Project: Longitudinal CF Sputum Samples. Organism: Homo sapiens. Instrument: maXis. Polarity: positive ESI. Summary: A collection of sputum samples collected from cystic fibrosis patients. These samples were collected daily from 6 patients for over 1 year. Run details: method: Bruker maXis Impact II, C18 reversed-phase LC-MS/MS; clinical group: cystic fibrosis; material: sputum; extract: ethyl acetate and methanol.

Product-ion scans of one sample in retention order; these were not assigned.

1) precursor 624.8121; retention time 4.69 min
# ProductMz Int.
110.0690 48
120.0795 31
152.0728 24
168.0679 25
185.1643 193
186.1664 42
187.1447 40
187.1670 29
189.1215 29
199.1061 48
213.1585 120
215.1420 79
229.1132 38
229.1582 62
247.1118 1000
248.1116 92
328.1923 37
343.1958 26
360.1932 34
380.2062 29
398.2189 35
487.2547 32
487.7688 44
500.2752 29
501.2570 29
540.0052 34
549.7874 30
622.0316 84

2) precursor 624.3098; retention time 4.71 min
# ProductMz Int.
136.0755 48
166.0870 50
179.0473 55
185.1667 235
186.1674 81
201.1207 87
213.1568 56
227.1759 60
243.1452 48
247.1117 1000
248.1134 133
261.1586 57
263.1390 72
313.1533 68
360.1938 80
380.1767 50
419.1830 50
420.2226 51
438.7274 59
487.2569 66
496.2597 46
527.2207 47
529.1934 60
530.2103 79
536.5882 46
571.3039 62
605.2875 62
622.0356 279

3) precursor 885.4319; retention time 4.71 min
# ProductMz Int.
202.0793 47
229.1561 66
258.1165 29
349.1494 62
363.1533 181
434.1833 97
530.2968 39
547.2717 30
559.2628 30
562.2656 32
704.3593 46
740.4004 38
784.4007 35
790.3438 37
796.8838 129
797.3908 70
797.8851 55
806.3608 43
813.4022 47
832.4141 110
832.9085 48
833.4076 47
857.8871 36
875.9208 33
876.4064 49
880.4366 33
882.8444 34
885.4283 1000

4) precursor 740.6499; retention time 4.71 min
# ProductMz Int.
118.0885 211
189.0835 247
202.0811 234
229.0640 318
235.1066 222
246.0932 1000
288.1960 445
315.1103 385
333.1219 825
349.1474 230
418.2494 213
435.1660 283
452.1937 484
462.1788 263
480.1971 544
564.3176 691
565.3157 290
620.3125 295
659.4127 219
677.3116 508
677.3997 366
677.8047 346
693.3140 214
733.8502 452
734.3585 357
734.8572 384
735.3375 277
737.3775 239

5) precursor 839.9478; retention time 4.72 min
# ProductMz Int.
120.0784 156
263.1383 90
267.1286 171
359.1828 86
381.1823 160
412.2180 180
440.2195 322
441.2107 100
477.2265 95
539.2838 459
541.2803 101
616.3395 130
649.3580 175
649.8663 88
668.3472 97
700.3816 117
708.3904 104
748.4016 116
756.9069 207
757.4250 95
757.9116 119
796.8826 171
797.4097 159
830.9491 216
831.4338 230
832.4517 111
837.4651 101
839.9434 1000

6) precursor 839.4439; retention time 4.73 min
# ProductMz Int.
187.0721 75
216.0945 184
267.1306 205
276.1186 107
329.1820 80
347.1531 96
381.1737 172
440.2113 191
476.2400 91
494.2722 166
511.2852 81
536.7824 71
539.2783 296
649.3613 166
650.3570 71
706.3805 123
706.8931 118
756.9049 223
757.4044 132
757.9091 92
797.3911 74
821.9283 90
830.4371 78
830.9263 143
831.4285 163
836.0218 76
837.4579 85
839.4460 1000

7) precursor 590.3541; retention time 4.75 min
# ProductMz Int.
86.0968 261
118.0896 84
159.0925 86
185.0975 156
185.1650 164
200.1400 150
201.1248 411
212.1024 248
213.1586 103
228.1335 272
229.1194 611
231.1735 114
280.1681 94
297.1905 146
298.1746 153
313.2331 95
325.1848 402
326.1883 123
341.2155 264
342.2010 1000
343.2104 92
425.2424 165
440.2773 108
441.2697 213
442.2661 815
443.2710 198
492.2459 154
509.2691 290

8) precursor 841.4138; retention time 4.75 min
# ProductMz Int.
187.0704 93
202.0807 67
229.1501 51
276.1170 142
347.1582 88
349.1532 101
381.1763 106
417.7106 61
442.2692 67
448.2211 120
539.2827 53
649.8469 61
654.8408 53
703.8635 64
706.3814 109
745.3713 52
790.3886 56
796.9027 62
797.3816 100
797.4144 97
797.9012 62
798.3965 53
830.9278 73
831.4637 66
832.4142 69
839.0191 56
839.4522 224
841.4139 1000

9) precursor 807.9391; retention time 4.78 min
# ProductMz Int.
129.1031 53
136.0724 47
187.1112 82
217.1212 54
227.1041 61
229.1530 1000
230.1576 116
353.2199 50
433.2249 46
495.2100 41
537.8076 42
622.3474 42
631.3337 47
644.3358 77
644.8596 47
656.3735 46
661.8963 44
667.6176 43
693.8751 125
694.3653 95
729.3868 42
734.0671 43
743.1179 41
749.3965 42
759.0848 42
773.7589 54
801.7487 47
806.4354 80

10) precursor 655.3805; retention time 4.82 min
# ProductMz Int.
129.1024 102
212.1022 454
229.1526 325
231.1694 190
246.0917 445
325.1807 257
341.2156 195
359.1734 450
424.2569 93
425.2393 128
430.2460 129
440.2831 212
442.2636 529
443.2715 192
444.2621 152
458.2472 229
472.2590 474
473.2577 131
491.2500 93
509.2720 149
527.2990 96
543.3362 107
554.3032 123
571.3278 1000
572.3309 240
573.3196 105
595.3521 85
622.3555 174

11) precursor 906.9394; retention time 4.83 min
# ProductMz Int.
229.1536 149
415.2182 94
425.2719 560
452.3208 92
530.2859 108
538.3566 88
604.7823 111
616.3815 89
627.5395 104
655.4012 112
671.8592 94
674.2910 97
682.3536 1000
683.3580 248
683.8779 91
729.3259 93
731.0380 110
767.3840 112
818.8032 89
825.9883 86
828.7372 97
829.4679 148
858.9240 95
869.3946 123
898.9490 110
904.4449 138
904.9136 84
906.9373 581

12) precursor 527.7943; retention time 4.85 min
# ProductMz Int.
130.0890 66
132.1009 119
136.0750 1000
137.0774 139
177.1086 61
242.1459 97
243.1375 78
249.1581 174
256.1609 145
277.1547 207
295.1626 419
297.1744 61
342.2032 132
348.1913 231
353.2352 62
355.2298 92
378.2403 65
406.1900 69
419.2274 103
420.2315 67
424.2026 115
464.7145 61
468.3170 87
477.2406 63
484.2754 89
487.2898 63
518.2939 100
519.3019 104

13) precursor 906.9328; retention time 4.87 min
# ProductMz Int.
246.0898 22
258.1110 25
276.1171 23
333.1214 23
347.1562 39
349.1510 19
460.2326 34
579.2583 30
588.9524 20
616.3381 20
645.3412 22
755.3731 23
769.3794 34
769.8665 38
771.3859 22
776.1071 19
797.8839 37
798.3885 25
819.7551 21
862.4072 27
862.9247 66
863.4099 40
898.4212 34
902.4419 21
904.4367 25
904.7932 28
904.9526 21
906.9320 1000

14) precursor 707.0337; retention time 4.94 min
# ProductMz Int.
102.0527 88
120.0791 146
136.0741 124
146.0596 78
170.0900 115
229.1531 1000
230.1582 97
231.1578 74
242.1541 84
243.1293 108
246.0889 145
247.0929 89
279.1718 81
345.1585 120
346.1638 83
372.6737 102
373.1941 187
374.1800 98
404.7017 89
505.7873 76
512.2776 91
558.7154 79
607.2892 74
654.8436 82
659.7999 79
688.9081 97
703.9398 99
705.1654 81

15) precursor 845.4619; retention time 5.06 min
# ProductMz Int.
197.1288 93
233.1074 107
263.1380 87
346.1965 261
347.1960 136
443.2455 185
459.2849 118
542.3071 94
548.2396 96
616.3255 185
617.3288 91
672.3664 137
672.8750 97
728.9076 268
729.4108 308
729.9302 143
786.9473 207
787.4171 97
805.1055 90
807.9977 182
836.4465 138
842.4614 144
843.1304 134
843.3671 178
843.6346 220
843.8669 147
843.9445 100
845.4564 1000

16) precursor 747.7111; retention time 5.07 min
# ProductMz Int.
104.0565 72
120.0799 86
159.0719 75
184.0688 89
201.1220 75
203.1403 85
246.0907 378
315.1122 148
333.1185 186
397.2063 73
434.1880 83
435.1580 110
480.1843 136
509.2513 111
522.3008 129
562.2383 81
579.2469 82
647.3473 74
660.3625 80
661.3602 92
694.3921 83
703.3646 119
717.3945 147
741.2769 76
741.3762 259
741.6989 294
742.0225 124
747.7123 1000

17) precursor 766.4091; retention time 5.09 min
# ProductMz Int.
98.0648 91
129.1003 136
130.1064 90
136.0761 120
166.0904 167
229.1533 102
235.1046 97
484.3357 83
578.5355 98
579.5122 87
597.3567 84
636.4412 86
643.6852 86
648.8235 97
650.3454 92
658.3422 107
661.4006 93
663.7048 97
670.8613 96
692.3660 110
701.3929 88
718.7156 106
739.3595 102
761.9222 102
762.5706 89
764.3946 84
764.4373 103
766.4131 1000

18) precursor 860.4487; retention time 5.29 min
# ProductMz Int.
216.0961 280
228.1310 284
267.1339 413
329.1802 131
363.1669 277
381.1762 1000
477.2334 170
494.2569 646
495.2636 245
557.2833 187
604.8167 166
605.3196 261
607.3464 232
614.3212 170
614.8137 181
670.3604 313
670.8685 444
671.3706 140
708.3921 197
709.3828 150
777.9089 838
778.4062 540
778.9081 148
851.4497 268
851.9407 519
852.4445 354
852.9427 195
860.4476 340

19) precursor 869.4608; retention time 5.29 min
# ProductMz Int.
86.0997 201
136.0819 244
216.0981 244
231.0997 199
267.1349 592
329.1807 574
381.1729 1000
382.1773 356
494.2584 377
500.2292 229
670.3716 305
670.8743 257
703.7011 201
713.6477 227
727.3799 232
772.0773 222
777.9114 939
778.4142 785
811.4463 243
851.4602 339
851.9387 380
852.4498 314
852.9409 307
860.4398 768
860.9307 433
861.4489 276
866.1411 243
867.0536 215

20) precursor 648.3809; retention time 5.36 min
# ProductMz Int.
104.0555 64
171.1064 38
201.1229 38
217.1396 150
218.1357 69
228.1329 53
229.1543 1000
230.1599 63
245.1332 35
315.1696 145
357.1780 83
419.2007 42
428.2566 69
429.2408 43
456.2781 37
467.2640 52
470.2642 111
485.2663 48
511.8134 37
572.3644 42
580.3425 35
598.3524 94
599.3436 65
600.3568 39
639.8692 51
640.3721 37
640.5853 57
644.5909 36

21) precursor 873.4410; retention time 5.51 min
# ProductMz Int.
175.0874 63
203.0855 41
260.1032 84
262.0971 23
345.1958 196
346.1932 44
373.1906 248
428.2364 26
476.2318 25
504.2278 87
505.2304 33
522.3118 26
618.2650 29
660.3571 25
703.3613 22
704.3643 24
716.8889 24
747.3700 29
786.9004 23
804.4061 32
804.7397 45
805.0715 30
831.4297 45
831.9396 26
842.0855 23
865.7697 31
871.4385 674
871.7693 1000

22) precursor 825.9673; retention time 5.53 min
# ProductMz Int.
104.0532 150
234.1210 125
259.1087 173
262.1162 97
306.1463 152
372.1952 111
390.1746 110
434.2375 804
435.2405 139
473.2189 104
520.2131 131
547.3273 195
548.3395 186
609.8644 101
646.3887 362
647.3915 123
676.1343 104
722.5806 102
737.3617 99
738.9204 100
739.4178 99
740.3633 134
759.4858 117
760.4956 222
767.9139 122
779.3583 121
822.7883 118
825.9684 1000

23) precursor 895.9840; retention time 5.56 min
# ProductMz Int.
226.0849 291
317.1727 259
457.2179 250
519.2148 327
576.3153 581
577.3229 457
657.8581 315
666.3124 289
667.2915 252
689.4027 858
690.4050 279
751.1505 259
767.4454 487
767.9274 395
779.3900 359
780.3650 257
781.3644 260
788.4653 673
789.4608 249
816.9680 1000
817.4787 777
817.9634 555
852.4645 479
852.9800 361
869.3870 285
871.1121 351
892.4624 302
893.1333 254

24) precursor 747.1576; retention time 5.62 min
# ProductMz Int.
120.0778 143
182.0803 170
184.0715 1000
186.0774 123
209.0771 110
251.1259 93
259.1436 157
283.1313 216
312.3013 97
371.2252 144
372.2397 116
390.2706 102
486.7581 96
581.9053 96
603.5333 123
660.3441 93
710.3757 101
732.1367 103
735.4138 96
736.2053 97
739.8980 157
740.1618 207
743.0076 99
743.4083 576
743.6475 180
743.9152 356
744.1617 269
744.4014 120

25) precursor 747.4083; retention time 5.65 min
# ProductMz Int.
120.0876 96
136.0774 173
166.0618 101
182.0795 161
184.0739 1000
185.0728 167
217.9292 105
229.1799 126
258.1440 272
272.1323 122
277.1536 99
283.1260 234
355.2217 98
371.2127 126
468.7751 116
549.6877 138
609.6384 103
620.8784 133
651.8533 107
680.7356 106
703.3760 105
732.7374 143
739.9045 108
740.2645 98
743.4316 151
743.6601 283
743.9128 283
744.1619 302

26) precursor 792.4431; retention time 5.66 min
# ProductMz Int.
184.0738 94
201.0867 60
245.1853 157
249.1619 61
277.1512 55
348.1992 97
415.2213 62
419.2279 89
427.1702 51
518.2903 92
528.2992 58
546.3122 76
595.8245 82
603.5345 140
604.5383 61
605.5441 1000
606.5529 544
607.5566 133
669.8483 133
725.8759 73
725.9088 72
726.4002 67
726.9042 52
788.6150 51
789.6339 78
790.5699 56
790.6416 54
790.9136 52

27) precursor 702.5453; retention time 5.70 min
# ProductMz Int.
86.0972 32
166.0883 31
172.1010 33
184.0725 1000
185.0760 168
203.0909 34
219.1425 45
231.0999 41
245.1302 55
337.2767 34
339.2889 209
340.2877 67
364.2614 60
365.2632 47
367.1730 38
469.2688 30
554.2882 33
561.5220 45
562.5231 32
588.8495 31
627.3306 41
657.3619 40
658.3728 37
671.3597 34
672.3517 41
694.1260 37
700.8755 63
702.5447 80

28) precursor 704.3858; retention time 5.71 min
# ProductMz Int.
86.0973 36
120.0773 36
123.0415 67
179.1049 37
182.0813 127
184.0734 1000
185.0740 123
217.1389 42
223.1556 35
227.1223 39
315.1688 35
339.2876 301
364.2604 55
463.2892 37
466.2878 46
507.3015 40
561.5161 79
618.3317 44
634.5900 48
649.1293 58
649.2390 35
654.8478 37
669.2170 52
691.7110 41
701.5490 44
701.7438 36
702.5631 103
704.3808 349

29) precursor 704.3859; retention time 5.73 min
# ProductMz Int.
91.0609 50
115.0893 55
129.1026 71
149.1308 61
184.0728 1000
186.0800 89
229.1275 75
233.1601 51
240.1349 57
274.1074 52
274.2771 57
279.2736 51
338.2828 58
339.2893 410
340.2927 126
341.1613 53
364.2534 102
485.2526 66
561.5287 152
590.8227 52
613.9542 61
671.3593 72
700.6393 57
701.3685 64
701.5618 84
702.3989 70
702.5526 192
704.3901 486

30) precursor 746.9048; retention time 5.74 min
# ProductMz Int.
117.0560 76
120.0847 85
136.0739 100
182.0824 123
184.0720 1000
203.0983 93
283.1315 178
284.1275 109
361.2771 99
371.2281 86
414.7272 94
475.2133 62
550.7906 74
563.5381 138
587.6314 63
603.5339 137
612.3879 61
633.3397 62
644.0704 84
652.2625 73
668.3672 86
680.5588 81
743.1776 60
743.3989 82
743.6212 67
743.9291 63
744.0700 60
744.6860 67

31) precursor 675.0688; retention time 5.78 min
# ProductMz Int.
144.0968 60
184.0725 1000
187.0773 53
195.0707 52
199.1082 97
215.1347 55
227.1020 69
229.1108 60
243.1303 73
244.1627 56
258.1449 89
309.1488 57
314.1972 55
325.1235 52
340.1919 61
373.1844 63
440.8013 56
457.2668 146
499.7820 82
553.1068 94
588.3215 53
611.8422 55
622.3180 64
636.0461 52
652.0804 87
666.9708 54
669.8151 62
669.9863 56

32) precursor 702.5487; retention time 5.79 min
# ProductMz Int.
153.0915 32
184.0725 1000
185.0771 79
217.1330 102
337.2746 43
338.2705 45
339.2901 446
340.2883 187
364.2651 111
390.2852 37
403.2484 39
419.7896 31
431.1427 31
466.2793 66
488.7287 31
513.2674 34
514.9659 31
515.2119 31
541.3085 30
561.5215 116
562.5176 50
570.3054 42
610.3552 34
635.3840 33
672.3711 40
685.5462 36
699.3987 53
702.5534 56

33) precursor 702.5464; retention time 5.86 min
# ProductMz Int.
86.1002 20
147.1185 22
184.0726 1000
185.0758 131
262.1249 20
279.2648 41
281.1512 35
337.2758 43
339.2869 147
340.2952 44
364.2570 76
365.2670 22
426.2935 20
438.3006 23
447.0850 21
468.2294 20
561.5222 86
562.5250 28
563.5329 60
603.3363 26
611.3582 23
620.0243 21
662.8427 22
694.8154 21
698.7807 47
700.1226 20
700.3889 21
702.5463 92

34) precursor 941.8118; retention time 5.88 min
# ProductMz Int.
221.0746 1000
253.1219 382
274.0845 281
366.1410 455
391.1454 340
408.2280 267
454.2325 329
544.8004 256
551.5594 337
556.7515 309
566.2917 259
607.3196 340
642.7976 317
646.3794 270
657.2361 317
670.3599 256
691.3173 261
703.4045 259
713.1475 281
733.4125 259
765.8333 376
779.9212 259
903.5022 360
923.9739 261
937.2061 284
937.7497 390
938.8710 292
939.5198 292

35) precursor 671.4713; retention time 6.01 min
# ProductMz Int.
111.0974 46
120.0775 57
129.1013 1000
138.0591 46
141.1009 61
184.0727 234
185.1644 45
186.0835 47
186.1236 952
187.1229 66
197.1642 72
203.1013 95
217.1384 50
243.1446 134
264.2662 63
347.2257 44
356.2306 51
404.2439 80
435.3301 67
453.3460 159
454.3491 97
538.4307 94
539.4246 57
548.4130 107
566.4271 354
567.4337 197
654.4583 64
671.4721 507

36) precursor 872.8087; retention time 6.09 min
# ProductMz Int.
104.0515 133
187.1439 159
306.1440 452
343.1984 834
437.1989 342
444.3295 166
453.1760 229
454.1694 414
455.1727 234
457.1937 199
459.2242 142
462.2484 412
462.3424 1000
463.3465 177
771.0832 174
774.4283 163
789.7596 362
790.1056 424
790.4413 212
790.7717 187
791.1013 155
793.4410 211
833.4371 223
833.7809 205
834.1157 384
834.4529 168
834.7828 164
872.8067 713

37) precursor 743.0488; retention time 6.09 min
# ProductMz Int.
86.0974 85
119.0829 94
161.0977 69
184.0723 1000
203.1046 85
267.1178 108
295.1163 98
314.1624 67
315.1481 78
327.1504 68
329.1498 82
403.1904 120
415.2083 112
432.2587 66
437.1897 591
438.1995 234
439.2069 81
454.1626 64
516.2766 141
601.5190 76
603.5269 194
604.5320 96
605.5402 81
606.5573 78
722.3994 69
734.8670 69
740.4267 66
741.3949 69

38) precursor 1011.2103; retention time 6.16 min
# ProductMz Int.
119.0840 279
343.1898 304
415.2111 1000
416.2107 245
437.1961 178
453.1742 99
462.2493 163
566.2910 114
595.1221 117
660.8143 95
722.4020 165
758.4219 109
771.4396 91
789.7645 241
790.1030 99
790.4365 180
833.4505 93
833.7804 160
834.1245 107
834.7823 136
872.4653 317
872.8065 914
873.1383 598
873.4834 539
873.8192 99
932.4767 118
998.1978 99
1007.3484 92

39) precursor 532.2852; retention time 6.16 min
# ProductMz Int.
82.1046 28
84.0433 28
86.0955 34
107.0839 61
116.1071 24
118.0861 246
118.1216 22
119.0857 1000
120.0884 180
133.0626 25
135.0783 113
136.0729 50
145.1003 45
147.1129 30
158.0947 31
159.0717 37
186.0889 32
241.1239 23
246.1206 25
263.1264 78
267.1101 25
269.1714 31
375.0828 27
389.3053 51
415.2041 37
436.2190 23
445.1832 29
523.2795 23

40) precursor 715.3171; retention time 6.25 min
# ProductMz Int.
104.0516 38
111.0814 35
184.0729 161
195.0969 44
278.1001 36
280.2629 83
335.1263 35
337.2743 67
339.2920 82
340.2905 50
361.2751 60
363.2380 49
378.2754 58
386.1879 40
437.1916 115
440.7134 45
456.1751 37
459.2211 38
518.8100 38
525.7905 40
575.5051 71
607.2074 42
652.4102 42
659.3110 56
693.2903 66
693.7847 35
701.2880 47
715.3179 1000

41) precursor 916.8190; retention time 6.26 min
# ProductMz Int.
132.1061 274
136.0738 417
187.1416 277
243.1366 717
249.1207 417
261.1411 1000
344.2056 357
374.2281 917
437.1894 711
499.2529 426
519.2931 357
536.9550 277
634.3817 349
636.8508 317
655.5605 351
657.2250 274
657.3351 303
771.4243 363
781.6487 306
782.4329 994
783.9365 340
846.9624 271
847.4511 608
848.4600 337
848.9753 277
878.7711 343
913.9698 280
916.8253 451

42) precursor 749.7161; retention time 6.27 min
# ProductMz Int.
136.0758 199
184.0471 46
184.0732 1000
185.0752 65
242.1486 50
249.1587 388
250.1599 67
277.1527 406
348.1917 89
361.2721 243
362.2713 44
363.2882 45
392.2916 95
419.2265 52
425.1717 57
437.1901 51
438.1988 55
518.3007 52
519.3019 57
538.2570 43
605.5515 59
606.5429 59
607.5609 45
609.5183 49
611.5308 73
746.6045 450
747.6129 219
749.7195 138

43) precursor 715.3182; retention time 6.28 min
# ProductMz Int.
86.0965 103
137.0765 91
147.0448 107
184.0726 602
213.1572 89
219.1344 104
228.1327 86
265.1452 107
280.2636 112
297.1289 89
325.9448 88
378.2989 91
382.2482 89
415.2035 96
439.1909 95
439.2209 88
485.2918 92
575.5009 235
577.5223 89
579.8568 96
590.3080 91
624.5948 106
650.6570 138
684.3683 93
693.3182 99
697.4849 89
713.5256 153
715.3136 1000

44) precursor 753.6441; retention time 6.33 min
# ProductMz Int.
101.0724 225
104.0514 134
120.0659 161
136.0759 492
187.1417 183
215.1371 271
265.1215 129
270.2271 77
277.1575 93
283.1277 337
284.1337 156
307.3022 97
339.2822 149
343.1963 326
361.2743 1000
362.2737 84
363.2877 280
364.2921 79
389.3004 87
390.2805 72
392.2918 398
396.1528 131
414.1594 84
441.2076 70
611.5388 307
612.5449 271
613.5580 163
614.5546 92

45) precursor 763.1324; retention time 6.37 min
# ProductMz Int.
84.0856 72
101.0677 108
184.0728 1000
187.1448 250
188.1431 97
215.1335 80
255.1303 93
292.1009 114
341.3091 64
343.1989 114
344.2009 58
366.1333 100
437.1900 82
438.2052 68
499.7638 58
575.4934 112
576.5122 126
577.5184 205
579.5316 68
580.5378 82
692.7089 107
742.8818 65
758.6312 58
760.5869 203
760.6590 65
761.0696 68
761.2147 60
761.5847 237

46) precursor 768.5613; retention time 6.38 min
# ProductMz Int.
101.0735 47
115.0729 60
184.0729 866
185.0759 88
187.1458 56
188.1519 63
215.1392 61
244.1318 74
276.1047 50
341.3069 113
343.0921 58
343.1921 63
354.1563 50
405.0889 52
421.2775 52
437.1919 125
505.1511 80
515.3337 45
587.3413 58
625.5006 53
627.5320 1000
628.4470 54
628.5377 534
629.5447 151
676.4177 48
745.8721 49
747.9066 47
748.4293 51

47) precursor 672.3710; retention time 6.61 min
# ProductMz Int.
98.0629 26
109.1010 31
129.1021 38
138.0598 21
152.1420 24
162.0736 109
168.0641 43
177.1146 21
184.0723 1000
198.0798 23
201.1206 20
204.0844 68
221.0917 20
247.0531 37
262.0910 24
264.2669 82
282.2711 35
284.1177 20
339.2867 183
340.2869 27
366.2578 21
383.1749 32
427.7407 25
475.2847 26
555.3153 21
578.3055 20
586.7199 25
630.6035 21

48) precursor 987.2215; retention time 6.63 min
# ProductMz Int.
187.1435 47
212.1011 65
312.2053 48
341.1443 116
358.1719 1000
359.1759 147
359.3576 49
364.2549 63
366.1336 63
380.1789 50
387.2812 48
454.3047 101
471.2526 74
481.3141 46
493.7001 47
514.3581 51
522.3581 51
590.5500 69
746.4991 50
827.4595 58
847.9510 63
850.4564 68
860.0063 58
876.9743 51
892.7627 54
909.2693 46
942.5005 52
984.4195 48

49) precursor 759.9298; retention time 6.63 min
# ProductMz Int.
116.0676 41
168.0675 74
184.0725 1000
204.0883 161
215.0531 42
217.1147 53
265.1444 41
274.0938 196
274.2639 39
292.1017 136
339.2881 59
340.2910 76
366.1398 254
385.1888 45
397.1685 42
418.3121 60
433.2143 41
502.4977 55
512.3182 43
520.5068 130
521.5126 49
544.3335 43
575.5009 95
577.5063 50
615.5625 72
617.5747 55
667.3468 39
677.4238 50

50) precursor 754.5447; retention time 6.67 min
# ProductMz Int.
136.0750 28
157.1019 38
184.0728 158
228.1339 29
260.1954 126
268.2276 134
269.2302 32
282.2797 36
294.3191 41
307.2963 63
313.2728 31
339.2871 70
361.2694 212
362.2719 60
363.2856 112
373.2794 49
382.2679 354
383.2717 55
389.3066 35
392.2896 78
467.3515 81
495.3489 86
496.3560 54
518.3225 43
611.5394 57
612.5446 53
613.5519 38
754.5399 1000

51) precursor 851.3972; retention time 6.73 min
# ProductMz Int.
123.1155 45
155.0114 42
166.0607 46
184.0725 1000
185.0776 198
186.0781 48
187.1107 60
254.1861 40
283.2840 99
288.2033 47
366.1373 83
436.7261 52
437.1933 936
438.1894 256
439.1984 41
442.2545 46
528.3118 42
533.2645 43
576.5140 78
589.5276 73
621.8077 57
627.5177 40
713.8623 42
737.8663 99
744.2831 40
757.9308 42
776.4088 51
807.9993 187
